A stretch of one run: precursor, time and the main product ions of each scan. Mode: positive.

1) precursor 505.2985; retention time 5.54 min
121.103 (2), 147.071 (1), 184.070 (1), 245.055 (1), 334.208 (2), 351.127 (6), 352.123 (1), 377.243 (1), 388.230 (1), 460.282 (2), 461.278 (2), 461.307 (2), 469.078 (1), 488.276 (2), 505.299 (100)

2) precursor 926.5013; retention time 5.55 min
72.082 (3), 251.066 (3), 277.125 (6), 361.159 (3), 370.714 (4), 410.956 (3), 527.338 (2), 529.261 (3), 607.719 (6), 699.435 (3), 795.434 (3), 806.410 (3), 821.419 (3), 823.436 (33), 824.441 (28), 825.450 (39), 826.453 (18), 839.430 (100), 840.435 (79), 841.443 (64), 842.454 (36), 843.446 (2), 852.453 (10), 867.422 (5), 869.425 (4), 870.443 (5), 891.404 (7), 926.501 (16)

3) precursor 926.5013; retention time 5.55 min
119.082 (6), 164.002 (10), 238.091 (7), 277.133 (10), 323.127 (9), 351.126 (9), 489.229 (6), 513.307 (9), 544.242 (11), 545.251 (10), 559.278 (10), 569.350 (6), 656.417 (8), 681.422 (8), 697.410 (26), 698.414 (14), 699.427 (12), 701.427 (10), 736.386 (6), 794.408 (7), 805.430 (8), 823.440 (46), 824.444 (21), 825.447 (26), 839.431 (100), 840.437 (46), 841.444 (99), 842.449 (22)

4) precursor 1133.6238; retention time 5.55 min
578.308 (100), 579.309 (31), 580.312 (6), 1133.626 (15)

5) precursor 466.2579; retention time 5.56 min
58.066 (21), 59.051 (15), 69.071 (20), 133.063 (23), 169.086 (27), 184.075 (14), 185.078 (17), 197.115 (19), 222.125 (39), 234.127 (13), 245.117 (28), 259.129 (19), 273.147 (13), 286.117 (14), 286.158 (13), 300.138 (11), 306.141 (17), 315.161 (31), 318.182 (13), 330.149 (13), 341.182 (18), 357.148 (12), 368.220 (18), 391.202 (18), 404.226 (41), 451.234 (100), 452.233 (19), 466.258 (89)

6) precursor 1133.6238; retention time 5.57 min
578.308 (100), 579.311 (38), 580.313 (5), 581.307 (2), 1110.930 (2), 1133.625 (24)

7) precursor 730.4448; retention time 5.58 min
292.169 (3), 302.148 (5), 565.382 (1), 596.914 (9), 604.384 (8), 672.874 (7), 716.252 (7), 730.444 (100)

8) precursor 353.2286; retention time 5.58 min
86.060 (14), 93.067 (20), 282.787 (21), 336.322 (5), 353.226 (100)

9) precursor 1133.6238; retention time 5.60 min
578.307 (100), 579.312 (28), 580.312 (6), 1091.033 (2), 1133.627 (12)

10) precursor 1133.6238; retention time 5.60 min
578.307 (100), 579.311 (56), 580.311 (11), 581.319 (2)

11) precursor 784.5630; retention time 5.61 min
102.089 (59), 159.111 (36), 174.160 (59), 187.145 (48), 215.138 (61), 259.210 (56), 269.199 (18), 278.186 (66), 282.175 (21), 328.221 (39), 340.220 (38), 395.266 (38), 401.724 (24), 413.271 (43), 441.307 (40), 480.233 (43), 498.330 (38), 508.352 (23), 526.363 (46), 527.349 (52), 575.396 (33), 611.409 (34), 655.131 (26), 671.517 (21), 672.351 (20), 713.499 (28), 766.498 (19), 784.565 (100)

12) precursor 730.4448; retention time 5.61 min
456.180 (5), 528.262 (24), 626.056 (13), 662.252 (4), 672.488 (9), 686.263 (3), 699.342 (2), 707.281 (8), 712.258 (3), 714.402 (4), 730.445 (100)

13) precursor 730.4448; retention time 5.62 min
324.121 (4), 335.201 (10), 346.213 (5), 478.311 (4), 519.291 (7), 523.559 (1), 537.780 (10), 569.254 (9), 572.280 (5), 603.394 (21), 664.256 (15), 712.554 (7), 715.460 (7), 730.446 (100)

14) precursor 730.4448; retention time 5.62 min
86.096 (70), 107.082 (76), 167.081 (44), 194.150 (45), 202.082 (78), 222.121 (71), 304.156 (28), 308.194 (47), 344.201 (35), 379.291 (31), 416.129 (38), 417.278 (60), 433.280 (50), 434.278 (23), 460.285 (46), 461.273 (45), 462.270 (21), 472.247 (56), 475.339 (37), 478.296 (65), 503.730 (68), 516.002 (38), 517.330 (65), 519.283 (63), 584.138 (32), 603.384 (26), 604.393 (100), 730.453 (80)

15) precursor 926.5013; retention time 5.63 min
169.055 (5), 221.054 (6), 254.109 (6), 295.134 (7), 323.130 (7), 332.193 (5), 351.126 (6), 501.227 (5), 527.249 (4), 536.274 (5), 582.376 (5), 679.397 (7), 681.414 (5), 682.423 (6), 683.429 (5), 695.376 (7), 697.417 (14), 698.416 (9), 699.415 (5), 805.426 (6), 823.435 (35), 824.443 (23), 825.455 (14), 826.458 (5), 839.432 (100), 840.434 (56), 841.444 (45), 842.448 (25)

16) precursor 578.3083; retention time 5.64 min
57.069 (4), 73.027 (6), 131.007 (11), 149.017 (17), 217.041 (7), 241.192 (7), 321.089 (7), 363.103 (4), 376.981 (4), 388.188 (3), 407.121 (6), 450.308 (9), 520.845 (2), 549.289 (5), 578.307 (100)

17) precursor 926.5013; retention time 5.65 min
143.049 (2), 230.074 (2), 230.103 (1), 458.347 (1), 739.370 (1), 763.305 (1), 795.401 (1), 823.434 (5), 823.713 (1), 824.430 (3), 825.443 (2), 839.437 (6), 840.434 (5), 841.454 (1), 868.425 (1), 884.482 (1), 897.044 (1), 908.505 (1), 923.370 (1), 926.502 (100)

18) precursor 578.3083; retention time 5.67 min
193.038 (6), 303.083 (9), 321.090 (3), 361.179 (12), 363.123 (4), 389.113 (10), 399.284 (8), 407.118 (3), 412.213 (17), 445.825 (1), 459.234 (8), 475.163 (7), 479.190 (6), 493.164 (11), 536.309 (1), 538.905 (6), 578.311 (100)

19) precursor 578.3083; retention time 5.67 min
131.062 (21), 149.018 (37), 174.159 (45), 217.047 (21), 235.058 (23), 241.188 (26), 254.208 (33), 277.063 (25), 298.154 (16), 298.175 (23), 303.078 (23), 305.047 (19), 341.214 (16), 367.261 (31), 407.132 (12), 449.299 (59), 486.296 (6), 578.307 (100)

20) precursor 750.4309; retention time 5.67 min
266.880 (1), 376.228 (3), 390.238 (3), 547.849 (6), 564.288 (4), 580.337 (2), 648.340 (1), 700.547 (1), 733.419 (1), 750.433 (100)

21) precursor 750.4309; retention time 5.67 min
83.049 (39), 85.064 (16), 174.126 (21), 188.106 (28), 214.119 (54), 252.174 (39), 285.125 (20), 295.169 (14), 401.228 (14), 412.230 (18), 424.220 (17), 434.235 (29), 439.217 (26), 440.289 (22), 450.246 (18), 460.249 (26), 464.260 (20), 479.264 (15), 501.230 (14), 594.303 (19), 600.854 (39), 624.296 (13), 664.033 (13), 687.429 (14), 688.440 (21), 722.430 (15), 733.422 (13), 750.428 (100)

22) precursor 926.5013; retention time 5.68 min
344.199 (1), 697.414 (1), 714.887 (1), 823.436 (4), 824.437 (1), 839.430 (7), 840.310 (1), 840.430 (3), 841.442 (1), 864.681 (1), 867.421 (1), 922.708 (1), 923.997 (1), 926.501 (100)

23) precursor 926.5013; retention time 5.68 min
99.043 (3), 141.099 (6), 258.844 (3), 272.107 (4), 277.119 (3), 552.346 (3), 636.396 (2), 695.380 (4), 737.463 (3), 823.439 (38), 824.440 (28), 825.443 (11), 826.448 (5), 827.447 (3), 839.433 (100), 840.436 (61), 841.440 (23), 842.444 (9), 843.448 (2), 867.423 (4), 869.429 (3), 926.498 (23)

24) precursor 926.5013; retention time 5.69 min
136.037 (7), 254.108 (5), 349.107 (15), 377.139 (9), 420.200 (5), 501.230 (9), 522.372 (10), 539.241 (6), 544.249 (6), 677.369 (7), 679.402 (10), 681.404 (5), 681.429 (6), 693.363 (7), 697.410 (18), 699.429 (6), 711.368 (7), 795.435 (5), 821.413 (5), 823.438 (35), 824.435 (25), 825.446 (17), 826.450 (6), 839.431 (100), 840.436 (41), 841.443 (31), 842.448 (16), 870.417 (5)

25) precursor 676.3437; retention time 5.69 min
58.064 (50), 72.080 (100), 128.060 (46), 196.110 (57), 204.133 (17), 233.135 (5), 276.195 (63), 306.181 (39), 317.200 (24), 340.367 (12), 351.692 (12), 357.220 (7), 366.219 (78), 404.836 (18), 409.163 (42), 468.048 (13), 470.231 (39), 551.344 (58), 574.304 (9), 593.345 (11), 595.359 (13), 619.348 (16), 659.331 (12), 676.347 (81)

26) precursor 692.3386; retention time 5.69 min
147.101 (6), 204.168 (2), 445.216 (2), 638.354 (2), 648.426 (3), 648.719 (3), 665.449 (4), 670.469 (2), 670.990 (6), 671.775 (2), 674.337 (1), 675.337 (2), 676.340 (3), 677.344 (4), 692.338 (100)

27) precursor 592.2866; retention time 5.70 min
133.084 (69), 240.157 (3), 484.248 (39), 510.846 (20), 546.996 (7), 557.267 (4), 592.286 (100)

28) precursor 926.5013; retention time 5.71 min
474.272 (1), 569.352 (1), 693.374 (1), 782.210 (1), 823.440 (5), 824.440 (2), 839.431 (8), 840.426 (6), 869.451 (1), 871.438 (2), 894.550 (2), 926.498 (100)

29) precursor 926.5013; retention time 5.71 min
164.001 (4), 218.067 (4), 552.372 (3), 627.330 (4), 697.413 (3), 698.421 (4), 780.447 (3), 792.253 (4), 794.399 (4), 805.395 (3), 822.416 (4), 823.434 (44), 824.444 (53), 824.854 (3), 825.450 (28), 826.452 (12), 839.430 (100), 840.436 (73), 841.445 (72), 842.445 (22), 843.153 (4), 843.436 (10), 852.463 (4), 867.422 (4), 868.421 (7), 869.438 (3), 899.585 (4), 926.499 (40)

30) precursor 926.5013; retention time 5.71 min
86.061 (11), 220.107 (6), 221.053 (8), 277.119 (12), 356.119 (8), 387.203 (7), 411.191 (8), 420.196 (6), 466.293 (6), 502.230 (6), 529.215 (8), 547.260 (5), 597.412 (7), 682.419 (8), 695.385 (6), 697.408 (24), 756.409 (6), 793.418 (7), 796.453 (6), 822.420 (6), 823.435 (34), 824.442 (18), 825.454 (26), 826.453 (6), 839.432 (100), 840.438 (32), 841.446 (43), 842.448 (16)

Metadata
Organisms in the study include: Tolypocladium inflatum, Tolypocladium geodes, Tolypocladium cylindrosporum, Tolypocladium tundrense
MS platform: 6545 Q-TOF LC/MS
Preparation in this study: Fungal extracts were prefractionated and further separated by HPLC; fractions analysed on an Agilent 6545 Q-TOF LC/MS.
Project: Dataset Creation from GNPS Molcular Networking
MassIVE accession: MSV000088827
